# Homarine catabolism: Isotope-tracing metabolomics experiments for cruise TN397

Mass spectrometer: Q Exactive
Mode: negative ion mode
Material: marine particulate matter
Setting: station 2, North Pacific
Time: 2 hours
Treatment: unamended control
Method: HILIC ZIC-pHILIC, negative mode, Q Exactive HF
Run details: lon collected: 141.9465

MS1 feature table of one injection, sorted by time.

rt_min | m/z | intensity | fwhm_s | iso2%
2.07 | 150.030 | 5.8e4 | 22 | -
2.07 | 134.046 | 4.2e4 | 6 | -
2.09 | 162.902 | 1.4e5 | 7 | -
2.09 | 164.899 | 9.5e4 | 6 | -
2.09 | 151.039 | 7.6e4 | 35 | -
2.09 | 261.134 | 6.1e4 | 6 | -
2.09 | 123.958 | 4.2e4 | 13 | -
2.10 | 237.124 | 4.0e5 | 131 | -
2.10 | 193.108 | 2.1e5 | 8 | -
2.10 | 241.073 | 7.8e4 | 6 | -
2.12 | 205.073 | 4.9e4 | 14 | -
2.13 | 114.935 | 1.4e5 | 27 | -
2.13 | 154.086 | 1.4e5 | 49 | -
2.13 | 105.055 | 1.3e5 | 6 | -
2.13 | 248.766 | 1.0e5 | 9 | -
2.13 | 201.077 | 1.0e5 | 18 | -
2.13 | 169.086 | 5.5e4 | 23 | -
2.15 | 227.202 | 6.2e4 | 15 | -
2.15 | 95.975 | 6.0e4 | 21 | -
2.16 | 201.089 | 8.0e4 | 17 | -
2.16 | 110.071 | 6.5e4 | 9 | -
2.18 | 138.066 | 3.4e5 | 14 | -
2.18 | 65.997 | 3.3e5 | 14 | -
2.18 | 199.061 | 2.0e5 | 14 | -
2.18 | 184.062 | 1.4e5 | 11 | -
2.18 | 185.082 | 1.2e5 | 22 | -
2.18 | 152.046 | 1.2e5 | 10 | -
2.18 | 117.020 | 9.2e4 | 16 | -
2.18 | 204.089 | 8.9e4 | 13 | -
2.18 | 156.996 | 8.5e4 | 6 | -
2.18 | 100.003 | 5.9e4 | 16 | -
2.18 | 116.933 | 5.9e4 | 28 | -
2.18 | 151.050 | 5.8e4 | 12 | -
2.18 | 221.154 | 5.4e4 | 12 | -
2.18 | 182.046 | 4.0e4 | 8 | -
2.19 | 67.029 | 3.0e5 | 13 | -
2.19 | 135.067 | 2.1e5 | 34 | -
2.19 | 76.003 | 1.6e5 | 13 | -
2.19 | 173.045 | 1.4e5 | 11 | -
2.19 | 201.124 | 1.3e5 | 9 | -
